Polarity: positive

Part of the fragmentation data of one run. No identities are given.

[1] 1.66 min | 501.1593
strong (>30%): 501.1607
medium (5-30%): 137.0594 185.0789 223.0940 246.1351 267.1528 299.1443 369.1216 384.0832 499.1641

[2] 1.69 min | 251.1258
strong (>30%): 251.1271
medium (5-30%): 179.0418 179.0998 208.0608 215.1170 218.1317 222.0787 233.1028
weak (<5%): 113.0551 125.0975

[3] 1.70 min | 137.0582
strong (>30%): 137.0587
medium (5-30%): 94.0397 115.0110 122.0367
weak (<5%): 88.0101 109.1017

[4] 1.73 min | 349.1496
strong (>30%): 127.0372 185.0812
medium (5-30%): 85.0268 103.0378 145.0467 153.0539 154.0601 186.0840 187.0625
weak (<5%): 300.1320

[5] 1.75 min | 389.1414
strong (>30%): 389.1391
medium (5-30%): 125.0968 150.1144 153.0577 162.0642 173.0736 271.0886 313.0636 327.1397 387.1591

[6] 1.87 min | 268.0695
strong (>30%): 81.0674 157.0128 167.0739 170.1079 204.9917 207.0989 209.1125 210.1178 219.0051 232.9671

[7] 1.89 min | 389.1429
strong (>30%): 389.1417
medium (5-30%): 160.0782 167.0681 175.0172 179.1765 181.0478 187.1008 227.0909 371.1846 387.1371

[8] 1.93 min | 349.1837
strong (>30%): 185.0804 349.1839
medium (5-30%): 125.0557 153.0551 186.0846 211.0743
weak (<5%): 127.0372 139.0429 154.0635 170.0599

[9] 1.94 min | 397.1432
strong (>30%): 397.1458
medium (5-30%): 167.0694 179.0833 185.0832 235.0980 239.0852 283.1494 315.9836 318.1303 395.1678

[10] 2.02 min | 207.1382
strong (>30%): 207.1395
medium (5-30%): 85.0271 105.0732 123.1192 145.1020 147.1178 171.1004 189.1254 190.1292 194.0584

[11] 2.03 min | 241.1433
strong (>30%): 241.1406
medium (5-30%): 95.0495 111.0783 127.0764 137.0232 145.0505 146.0314 187.1061 205.1263 223.1263

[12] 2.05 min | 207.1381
strong (>30%): 207.1363
medium (5-30%): 85.0264 105.0694 109.0995 123.1165 147.1208 149.0975 151.0633 165.1299 189.1288

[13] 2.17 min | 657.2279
strong (>30%): 156.0111 271.0325
medium (5-30%): 269.1360 272.0349 273.0275 409.1887
weak (<5%): 131.0863 157.0154 269.1655 308.1205

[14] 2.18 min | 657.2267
strong (>30%): 156.0111 271.0320
medium (5-30%): 272.0342 273.0273
weak (<5%): 108.0422 157.0173 158.0249 207.1378 267.1593 409.1774

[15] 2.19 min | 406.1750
strong (>30%): 406.1759
medium (5-30%): 87.0417 124.0450 151.0737 181.1208 207.1421 219.0851 303.1093 346.1698 404.1625

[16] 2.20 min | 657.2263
strong (>30%): 271.0310
medium (5-30%): 108.0424 156.0097 207.1378 234.9890 272.0431 273.0323 279.1276 410.1880 522.9556

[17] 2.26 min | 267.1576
strong (>30%): 267.1572
medium (5-30%): 123.0361 139.0755 163.0672 176.0764 203.1461 249.1110 249.1447 250.1067 251.1212

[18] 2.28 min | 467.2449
strong (>30%): 467.2443
weak (<5%): 151.0364 169.0502 184.0765 195.0972 237.1063 267.1519 281.1364 449.1753 465.2354

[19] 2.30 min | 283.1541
strong (>30%): 283.1516
medium (5-30%): 249.1109 251.0864 265.1448 281.1332
weak (<5%): 149.0925 163.0597 165.0868 229.1275 247.1314

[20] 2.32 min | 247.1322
strong (>30%): 247.1348
medium (5-30%): 83.0839 95.0493 123.0799 169.0973 199.1087 211.1136 213.1153 229.1060 229.1309

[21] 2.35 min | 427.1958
strong (>30%): 184.0734 265.1443
medium (5-30%): 159.0780 193.0834 225.1156 236.1360 266.1466 327.1985 425.1352 427.1994

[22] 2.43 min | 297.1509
strong (>30%): 107.0509 132.0517 133.0625 149.0624 199.0731 211.0731 258.0812 279.1382 295.1498
medium (5-30%): 280.1434

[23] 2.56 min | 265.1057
strong (>30%): 249.1127 265.1051
medium (5-30%): 144.0587 161.0995 190.0653 205.0883 216.0818 217.0853 221.1159 237.1096

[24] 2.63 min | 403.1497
strong (>30%): 113.0696
medium (5-30%): 86.0934 153.0574 153.0922 181.0894 227.1641 229.0787 297.1887 343.0924 401.1734

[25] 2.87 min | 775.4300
strong (>30%): 775.4298
weak (<5%): 89.0581 90.0615 133.0848 134.0878 199.1324 240.0671 771.4888 772.4805 773.4739

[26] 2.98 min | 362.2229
strong (>30%): 89.0577 124.0808 133.0856 155.0993 177.1114
medium (5-30%): 80.0523 102.0666 146.0921 199.1206 221.1373

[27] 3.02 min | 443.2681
strong (>30%): 89.0578 133.0849
medium (5-30%): 101.0585 145.0870 177.1097 214.1322 221.1381 239.1516 280.1756 441.2536

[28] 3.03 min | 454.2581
strong (>30%): 89.0586 133.0862 177.1131
medium (5-30%): 195.1241 217.1039 247.1349 393.2105 437.2373 449.2345 454.2571

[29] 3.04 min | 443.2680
strong (>30%): 89.0578 133.0854 177.1118
medium (5-30%): 87.0421 101.0591 131.0684 145.0852 155.0971 189.1133 441.2029

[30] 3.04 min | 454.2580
strong (>30%): 89.0583 133.0844 177.1138
medium (5-30%): 87.0436 181.0961 283.1745 317.1546 393.2087 443.2676 449.2310

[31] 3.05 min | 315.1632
strong (>30%): 107.0473 133.0644
medium (5-30%): 105.0675 108.0514 121.0645 134.0675 149.0574 177.0923 191.1082 297.1490

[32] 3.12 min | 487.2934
strong (>30%): 89.0582 133.0847 177.1105
medium (5-30%): 87.0435 101.0588 145.0856 155.1017 221.1406 283.1747 371.2300

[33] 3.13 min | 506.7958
strong (>30%): 181.0490
medium (5-30%): 89.0574 133.0845 177.1116 199.0608 343.1012 487.2928 493.2531 498.2816 498.7831

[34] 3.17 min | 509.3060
strong (>30%): 89.0584 133.0839 177.1130 181.0491 221.1372
medium (5-30%): 101.0584 151.0392 236.1394 507.2527 507.2923

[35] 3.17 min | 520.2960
strong (>30%): 89.0586 133.0853 177.1112 520.2893
medium (5-30%): 87.0438 145.0815 181.0503 221.1384 393.2083 509.8085

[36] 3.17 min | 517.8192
strong (>30%): 89.0582 133.0990 137.0958 177.1106 191.1442 209.1557
medium (5-30%): 149.1306 205.1253 509.3077 515.2444

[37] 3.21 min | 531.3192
strong (>30%): 89.0582 133.0858 177.1118
medium (5-30%): 87.0425 101.0589 221.1375 231.0625 283.1753 327.2018 531.3203

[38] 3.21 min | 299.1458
strong (>30%): 299.1469
medium (5-30%): 265.1427 279.2044
weak (<5%): 97.0642 149.1237 154.0902 155.1323 197.1173 209.1025 263.1259

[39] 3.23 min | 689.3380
strong (>30%): 265.1439
medium (5-30%): 181.1197 201.1316 209.1208 245.1380 266.1460 305.1604 351.2112 371.1605 407.1907

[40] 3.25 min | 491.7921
strong (>30%): 89.0570 124.0812 166.0917 177.1125 181.1209 265.1568 480.8011 483.2760 489.2285 489.2724

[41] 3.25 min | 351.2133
strong (>30%): 351.2143
medium (5-30%): 333.2039 349.1684 349.1981
weak (<5%): 135.0796 235.0956 236.0979 277.1006 293.1346 332.1917

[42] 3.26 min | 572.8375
strong (>30%): 89.0572 133.0843 275.1562 561.8391 564.3149 564.8270 569.3251 570.3420 571.2508 571.2963

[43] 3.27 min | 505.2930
strong (>30%): 89.0591 133.0840 166.0908 177.1124 505.2880
medium (5-30%): 90.0617 144.0786 188.1062 211.1706 243.1515

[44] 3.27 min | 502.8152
strong (>30%): 89.0581 133.0849 177.1121
medium (5-30%): 102.0633 155.0993 166.0941 211.1652 221.1357 243.1535 501.2791

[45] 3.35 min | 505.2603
strong (>30%): 505.2620
medium (5-30%): 503.2316
weak (<5%): 181.0515 277.0923 279.1588 301.1210 343.1544 459.2523 460.2548 503.3057

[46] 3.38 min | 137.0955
strong (>30%): 137.0944
medium (5-30%): 81.0678 89.0535 105.0042 119.0866 122.0686 122.0862 127.0521
weak (<5%): 113.9502 121.0514

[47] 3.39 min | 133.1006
strong (>30%): 133.0988
medium (5-30%): 105.0682 113.9622 116.0319 117.0697 127.0462
weak (<5%): 115.0573

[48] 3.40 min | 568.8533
strong (>30%): 133.0853 177.1117 184.0734 567.2998
medium (5-30%): 89.0573 124.9926 144.0771 185.0721 221.1346 566.2953

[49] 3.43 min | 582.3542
strong (>30%): 89.0576 133.0847 177.1110 199.1236 221.1390 243.1546 582.3510
medium (5-30%): 146.0938 184.0739 579.3490

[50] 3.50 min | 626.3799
strong (>30%): 623.0312 624.0309
medium (5-30%): 89.0573 133.0834 151.0396 221.1366 245.9362 287.9475 541.0044 622.0277

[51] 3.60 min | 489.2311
strong (>30%): 489.2318
medium (5-30%): 89.0580 133.0845 144.0780 166.0891 177.1138 188.1025 210.1188 254.1422 487.2525

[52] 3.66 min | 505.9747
strong (>30%): 89.0581 124.0798 133.0849 155.0981 177.1126
medium (5-30%): 87.0422 102.0662 146.0954 199.1252 503.2637

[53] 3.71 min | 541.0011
strong (>30%): 89.0588 133.0843 166.0900 177.1097 221.1437 539.2852
medium (5-30%): 124.0806 146.0930 199.1218 210.1157

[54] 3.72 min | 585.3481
strong (>30%): 184.0738 215.1277 582.3093
medium (5-30%): 133.0868 216.1275 259.1539 303.1854 567.3350 583.3120 583.3774

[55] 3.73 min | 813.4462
strong (>30%): 813.4460
weak (<5%): 377.1774 449.2585 625.3367 792.4838 809.4964 810.4894 811.4105 811.4498 811.4885

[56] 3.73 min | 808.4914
strong (>30%): 215.1279 808.4943
medium (5-30%): 133.0809 209.1210 216.1326 259.1535 303.1812 401.1557 791.4692 806.3668

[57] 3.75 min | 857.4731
strong (>30%): 857.4728
medium (5-30%): 215.1284
weak (<5%): 133.0811 181.0500 435.2354 451.2278 853.4079 853.5302 854.5098 855.4528

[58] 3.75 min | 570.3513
strong (>30%): 102.0665 107.0842 133.0848 147.1184 177.1116 221.1449 232.1293 235.1709 253.1819 567.3097

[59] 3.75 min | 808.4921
strong (>30%): 215.1294 791.4605 808.4884
medium (5-30%): 133.0868 167.0725 177.1139 249.1221 259.1537 401.1676 805.4362

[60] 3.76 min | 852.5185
strong (>30%): 215.1279 852.5143
medium (5-30%): 89.0580 133.0831 177.1113 216.1284 259.1565 303.1792 347.2093 835.5016

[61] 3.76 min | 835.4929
strong (>30%): 89.0584 133.0851 215.1272 835.4912
medium (5-30%): 177.1049 238.1097 259.1453 303.1765 391.2243 421.2590

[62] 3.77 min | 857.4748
strong (>30%): 857.4731
medium (5-30%): 853.5159
weak (<5%): 89.0585 153.0902 215.1270 216.1270 669.3707 854.3544 854.5130 855.5290

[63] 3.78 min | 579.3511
strong (>30%): 89.0563 133.0857 576.3353 577.2816 577.3285 579.3482
medium (5-30%): 102.0645 177.1105 221.1382 561.3367

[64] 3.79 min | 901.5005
strong (>30%): 901.4999
medium (5-30%): 897.5472
weak (<5%): 89.0614 133.0856 215.1263 713.3774 880.5109 897.4594 898.5107 898.5596

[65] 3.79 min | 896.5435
strong (>30%): 215.1276 896.5447
medium (5-30%): 133.0859 259.1534 303.1794 391.2417 451.2748 497.2136 879.5081 893.4380

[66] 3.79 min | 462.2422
strong (>30%): 459.2451 462.2436
medium (5-30%): 133.0847 215.1283 427.2654 442.2517 442.7504 443.2462 459.7321 460.2539

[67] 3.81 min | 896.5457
strong (>30%): 133.0851 215.1286 303.1810 896.5472
medium (5-30%): 89.0568 177.1134 259.1513 451.2590 467.2577 879.5259

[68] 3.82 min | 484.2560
strong (>30%): 215.1288 481.2488 484.2564
medium (5-30%): 89.0566 121.0743 464.2617 464.7629 481.7523 482.2570 482.2840

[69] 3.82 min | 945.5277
strong (>30%): 945.5257
medium (5-30%): 941.5848
weak (<5%): 181.0485 215.1278 301.1078 303.1763 924.5519 925.0956 941.5052 942.5797

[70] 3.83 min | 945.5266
strong (>30%): 945.5283
medium (5-30%): 941.5729
weak (<5%): 133.0860 215.1319 216.1279 924.5146 941.5062 942.5534 942.5820 943.5740

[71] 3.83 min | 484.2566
strong (>30%): 215.1286 484.2559
medium (5-30%): 89.0569 133.0870 229.1442 259.1536 464.2632 464.7638 481.2507 481.7469

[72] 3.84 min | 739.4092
strong (>30%): 739.4097
weak (<5%): 98.0294 184.0756 259.1535 289.1840 514.2595 735.4393 736.3832 737.2560 737.3840

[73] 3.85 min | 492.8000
strong (>30%): 89.0579 133.0880 215.1288 486.2717 490.2690 491.2565
medium (5-30%): 124.0819 125.0912 177.1119 459.2383

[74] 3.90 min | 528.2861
strong (>30%): 133.0853 215.1264 528.2838
medium (5-30%): 89.0582 177.1126 508.2884 508.7849 525.2760 525.7756 526.2811

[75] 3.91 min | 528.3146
strong (>30%): 89.0589 121.0745 133.0849 215.1292 508.2861 525.2665
medium (5-30%): 259.1559 303.1790 519.3103 525.7828

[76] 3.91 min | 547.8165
strong (>30%): 215.1261 530.3010 530.7978
medium (5-30%): 89.0567 125.0952 133.0857 177.1109 259.1551 528.3268 539.3022

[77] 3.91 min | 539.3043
strong (>30%): 215.1271 530.3013 536.3221 537.3416
medium (5-30%): 89.0573 125.0938 530.8014 531.3018 536.2740 539.3041

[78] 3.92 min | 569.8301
strong (>30%): 89.0575 133.0870 215.1284 552.3146 569.8226
medium (5-30%): 550.3394 552.8158 561.3249 567.3005 568.3252

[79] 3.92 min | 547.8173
strong (>30%): 89.0588 133.0849 215.1291 530.2931
medium (5-30%): 121.0724 125.0945 177.1128 189.1086 259.1489 545.2988

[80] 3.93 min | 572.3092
strong (>30%): 215.1260 572.3094
medium (5-30%): 89.0581 125.0952 133.0836 552.3181 552.8144 569.3016 569.8013 570.2989

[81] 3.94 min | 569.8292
strong (>30%): 133.0849 215.1279 552.3155 567.3073 568.3124
medium (5-30%): 89.0586 99.0434 171.1038 259.1550 552.8158

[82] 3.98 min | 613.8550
strong (>30%): 133.0846 215.1277 596.3406 611.3373 612.3240 613.8533
medium (5-30%): 89.0591 210.1180 241.1461 596.8382

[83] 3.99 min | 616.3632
strong (>30%): 89.0600 133.0853 215.1265 413.9708 540.0059 596.3300 613.3161 613.8561 614.3560
medium (5-30%): 177.1141

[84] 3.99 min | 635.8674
strong (>30%): 89.0585 215.1281 618.8553
medium (5-30%): 216.1367 259.1571 618.3546 627.3513 633.2628 633.3155 633.3516

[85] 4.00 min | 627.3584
strong (>30%): 215.1311 624.0369 625.3186
medium (5-30%): 133.0879 153.0942 199.1345 216.1317 618.3492 624.3167 625.0403

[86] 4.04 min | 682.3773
strong (>30%): 353.2309 679.3865 679.8901 680.3942 682.3796
medium (5-30%): 199.1359 215.1285 671.3855 671.8950 680.8595

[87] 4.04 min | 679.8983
strong (>30%): 216.1275 331.6751 347.1993 353.2316 671.3864 677.3330 677.3766 677.4444 678.3722 679.8900

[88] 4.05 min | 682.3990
strong (>30%): 89.0578 133.0846 215.1283 679.3841 679.8942 680.3939
medium (5-30%): 662.8802 671.8850 673.9040 680.8636

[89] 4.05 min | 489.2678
strong (>30%): 133.0844 199.1384 215.1382 227.1298 245.1358 301.1651 437.2701 453.2515 471.2512 487.2274

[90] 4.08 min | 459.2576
strong (>30%): 459.2556
medium (5-30%): 89.0600 125.0951 131.0841 143.1075 151.1118 183.0958 211.1262 213.1220 441.2878

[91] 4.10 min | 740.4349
strong (>30%): 184.0754 740.4444
medium (5-30%): 143.1064 167.1055 403.1999 421.2167 722.4180 737.3756 737.4222 738.4448

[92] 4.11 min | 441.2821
strong (>30%): 441.2823
medium (5-30%): 99.0400 109.0992 159.0310 165.0905 176.1157 193.1253 424.2572 439.2342 439.2612

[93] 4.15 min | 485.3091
strong (>30%): 485.3089
medium (5-30%): 483.2583
weak (<5%): 123.0402 133.0853 149.0934 208.1050 241.1437 257.1888 482.2458 483.1556

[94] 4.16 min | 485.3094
strong (>30%): 485.3088
medium (5-30%): 243.0300 261.0438 469.1496 483.2601
weak (<5%): 109.0631 125.0951 183.1025 449.2981 451.2737

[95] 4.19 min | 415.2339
strong (>30%): 415.2338
medium (5-30%): 83.0835 125.0949 171.1001 189.1129 227.1266 397.2175
weak (<5%): 143.1073 228.1305 379.2464

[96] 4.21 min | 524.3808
strong (>30%): 151.1090 199.0931 199.1315 239.1662 371.2425 521.2725 521.3071 521.3427 522.2725 522.3321

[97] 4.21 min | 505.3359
strong (>30%): 505.3306
medium (5-30%): 89.0605 121.0982 163.0780 182.1314 199.1492 215.1310 225.1277 471.2562 503.2778

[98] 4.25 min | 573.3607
strong (>30%): 573.3626
weak (<5%): 127.1120 133.0886 141.0882 143.1049 165.0879 521.3426 557.3577 571.2748 571.3365

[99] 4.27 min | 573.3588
strong (>30%): 573.3613
medium (5-30%): 143.1053 571.3387
weak (<5%): 144.0759 221.1403 261.1071 321.2433 415.2411 553.3342 571.3014

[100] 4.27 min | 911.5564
strong (>30%): 911.5579
medium (5-30%): 209.0845 476.2735 909.4587 909.5405
weak (<5%): 184.0307 267.1057 388.1760 443.2268 538.3124

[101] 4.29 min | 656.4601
strong (>30%): 199.1330 239.1639 321.2442 503.3253 604.4116 654.3712 656.4547
medium (5-30%): 322.2449 339.2471 504.3336

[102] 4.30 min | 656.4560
strong (>30%): 199.1348 239.1662 321.2394 463.2924 503.3171 603.4093 656.4545
medium (5-30%): 349.2037 604.4100 653.3915

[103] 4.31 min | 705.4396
strong (>30%): 705.4402
weak (<5%): 199.1315 215.1275 351.2172 375.1722 395.2104 547.3165 605.3472 667.3900 703.4286

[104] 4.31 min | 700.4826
strong (>30%): 89.0579 184.0721 199.1354 239.1615 321.2461 507.3116 547.3412 647.4343 697.3504 700.4866

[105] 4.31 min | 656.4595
strong (>30%): 143.1074 199.1317 215.1236 239.1622 321.2367 370.1885 463.2994 503.3281 653.3684 656.4590

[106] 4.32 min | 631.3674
strong (>30%): 631.3676
medium (5-30%): 155.1008 215.1338 245.1339 277.0952 319.1403 628.3217 628.3536 629.2451 629.3319

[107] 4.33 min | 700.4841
strong (>30%): 199.1333 239.1626 277.2180 321.2452 507.3240 698.4081 698.4611 700.4798
medium (5-30%): 671.3813 697.3850

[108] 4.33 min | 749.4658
strong (>30%): 749.4650
medium (5-30%): 747.3873
weak (<5%): 129.0787 184.0738 187.0988 191.1378 322.2458 408.1998 746.3757 746.4620

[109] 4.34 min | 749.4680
strong (>30%): 749.4645
medium (5-30%): 89.0586 747.4282
weak (<5%): 181.0525 388.2140 433.2560 731.4309 746.3951 746.4470 746.5280

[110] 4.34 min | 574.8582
strong (>30%): 141.0876 215.1236 227.1673 239.1657 279.1577 309.1992 461.2482 537.3535 572.3474 573.2925

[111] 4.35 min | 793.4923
strong (>30%): 793.4904
weak (<5%): 151.0819 199.1324 227.0648 336.1830 405.2307 463.2665 789.4185 790.5219 791.4894

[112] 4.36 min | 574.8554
strong (>30%): 109.0983 155.1084 189.1095 199.1302 239.1616 321.2416 518.2720 571.3512 572.2756 573.2810

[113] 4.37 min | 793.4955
strong (>30%): 793.4907
medium (5-30%): 152.0773 293.1051 306.1509 321.2446 423.2625 635.3602 790.4194 791.4262 791.4711

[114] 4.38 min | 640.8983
strong (>30%): 89.0582 135.1167 165.0895 199.1345 564.3275 564.8295 637.3683 637.3957 639.3018 639.3679

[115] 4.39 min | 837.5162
strong (>30%): 837.5207
medium (5-30%): 229.1107 233.0743 249.1356 253.1435 419.2627 439.2374 467.2339 483.2691 835.4777

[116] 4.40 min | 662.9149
strong (>30%): 89.0577 210.1103 277.2150 383.2077 586.3528 593.3398 659.3733 660.3784 661.3607 661.3872

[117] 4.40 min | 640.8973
strong (>30%): 109.1004 149.0968 239.1655 240.1653 564.8370 591.3521 637.3520 638.3885 639.2820 639.3322

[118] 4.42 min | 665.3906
strong (>30%): 662.3821 663.4055 665.3865
medium (5-30%): 177.1139 195.0577 199.1301 227.1264 239.1686 662.8885 663.3268
